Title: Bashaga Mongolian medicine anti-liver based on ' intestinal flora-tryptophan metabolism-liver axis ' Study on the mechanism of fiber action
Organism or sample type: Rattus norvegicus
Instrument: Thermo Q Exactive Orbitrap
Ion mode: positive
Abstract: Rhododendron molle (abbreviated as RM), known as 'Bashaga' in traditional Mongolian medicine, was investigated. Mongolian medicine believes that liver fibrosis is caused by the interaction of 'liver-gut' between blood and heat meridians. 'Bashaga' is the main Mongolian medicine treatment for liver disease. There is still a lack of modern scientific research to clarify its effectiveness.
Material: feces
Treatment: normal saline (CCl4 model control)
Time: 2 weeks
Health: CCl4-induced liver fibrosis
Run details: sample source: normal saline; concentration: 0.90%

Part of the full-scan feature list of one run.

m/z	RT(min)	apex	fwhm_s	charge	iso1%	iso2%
111.081	8.09	2.6e5	11	-	-	-
131.086	8.09	2.5e5	13	-	-	-
506.324	8.09	2.5e5	15	-	-	-
503.335	8.09	2.4e5	13	-	-	-
393.208	8.09	2.4e5	9	-	-	-
469.331	8.09	1.8e5	22	-	-	-
679.475	8.09	1.7e5	37	-	-	-
489.358	8.09	1.5e5	19	-	-	-
322.274	8.13	1.9e6	13	1	22	-
395.241	8.17	2.9e5	11	-	-	-
405.352	8.17	2.8e5	9	-	-	-
464.346	8.17	2.8e5	9	-	-	-
163.076	8.17	2.7e5	13	-	-	-
195.138	8.17	2.7e5	17	-	-	-
542.390	8.20	1.0e6	7	-	-	-
717.396	8.20	7.5e5	19	1	45	-
412.342	8.20	7.3e5	9	-	-	-
394.331	8.20	6.4e5	9	1	35	-
481.294	8.20	3.1e5	17	-	-	-
323.258	8.20	2.2e5	9	-	-	-
461.363	8.20	2.2e5	13	-	-	-
649.465	8.20	2.1e5	13	-	-	-
350.239	8.20	2.0e5	17	-	-	-
510.356	8.24	1.4e6	6	-	-	-
409.332	8.24	1.1e6	9	1	27	-
484.343	8.24	1.0e6	6	-	-	-
501.356	8.24	5.4e5	19	1	33	-
225.091	8.24	5.2e5	9	-	-	-
391.321	8.24	4.5e5	13	-	-	-
209.096	8.24	4.1e5	17	-	-	-
389.248	8.24	3.5e5	37	2	51	-
418.269	8.24	3.0e5	33	2	49	-
391.336	8.24	2.8e5	11	-	-	-
601.334	8.24	2.6e5	15	-	-	-
365.136	8.24	2.3e5	11	-	-	-
198.017	8.24	2.1e5	110	-	-	-
405.300	8.28	1.4e6	9	-	-	-
498.364	8.28	1.3e6	9	-	-	-
427.282	8.28	1.1e6	9	-	-	-
548.371	8.28	1.1e6	9	1	37	-
453.319	8.28	7.4e5	9	-	-	-
357.279	8.28	7.2e5	17	-	-	-
397.383	8.28	7.1e5	24	1	36	-
371.295	8.28	4.5e5	7	-	-	-
303.232	8.28	2.1e5	15	-	-	-
623.316	8.28	1.8e5	11	-	-	-
354.932	8.28	1.7e5	28	-	-	-
739.377	8.28	1.5e5	24	-	-	-
485.250	8.28	1.5e5	37	-	-	-
158.191	8.28	1.5e5	50	-	-	-
425.342	8.31	1.9e6	9	1	32	-
497.324	8.31	1.6e6	11	1	36	-
306.279	8.31	6.4e5	13	1	18	-
439.321	8.31	6.1e5	13	-	-	-
146.060	8.31	5.9e5	13	-	-	-
478.293	8.31	5.6e5	11	1	30	-
508.377	8.31	5.3e5	9	1	40	-
153.994	8.31	4.7e5	169	-	-	-
457.331	8.31	4.6e5	11	-	-	-
192.066	8.31	3.8e5	9	-	-	-
305.248	8.31	3.2e5	11	-	-	-
316.183	8.31	2.8e5	37	2	48	-
407.331	8.31	2.6e5	11	-	-	-
844.490	8.31	1.7e5	24	1	59	-
421.347	8.35	1.4e6	9	1	32	-
454.338	8.35	1.3e6	11	-	-	-
200.228	8.35	5.8e5	74	-	-	-
209.190	8.35	5.1e5	9	-	-	-
375.252	8.35	4.0e5	22	-	-	-
381.315	8.35	2.1e5	26	-	-	-
317.248	8.35	1.6e5	11	-	-	-
383.295	8.38	1.2e6	9	-	-	-
349.235	8.38	1.0e6	22	-	-	-
355.300	8.38	7.4e5	9	-	-	-
200.225	8.38	2.5e5	54	-	-	-
459.347	8.42	1.9e6	9	1	31	-
441.337	8.42	1.8e6	11	1	27	-
774.484	8.42	7.7e5	13	1	41	-
177.164	8.42	7.0e5	11	-	-	-
387.290	8.42	6.5e5	9	-	-	-
239.237	8.42	6.3e5	9	-	-	-
471.347	8.42	4.0e5	11	-	-	-
399.272	8.42	3.6e5	11	-	-	-
247.168	8.42	2.3e5	41	-	-	-
251.164	8.42	1.5e5	13	-	-	-
261.222	8.46	1.9e6	11	1	18	-
351.290	8.46	1.5e6	7	-	-	-
353.162	8.46	1.5e6	9	-	-	-
410.312	8.46	1.4e6	9	1	22	-
423.326	8.46	1.2e6	24	1	39	-
374.225	8.46	9.5e5	75	1	13	-
243.211	8.46	6.9e5	11	-	-	-
394.190	8.46	6.8e5	9	-	-	-
395.277	8.46	5.7e5	7	-	-	-
355.284	8.46	5.0e5	7	-	-	-
478.363	8.46	4.8e5	9	-	-	-
747.443	8.46	4.1e5	41	1	44	-
397.311	8.46	2.7e5	13	-	-	-
133.033	8.46	2.3e5	28	-	-	-
760.504	8.46	2.1e5	17	-	-	-
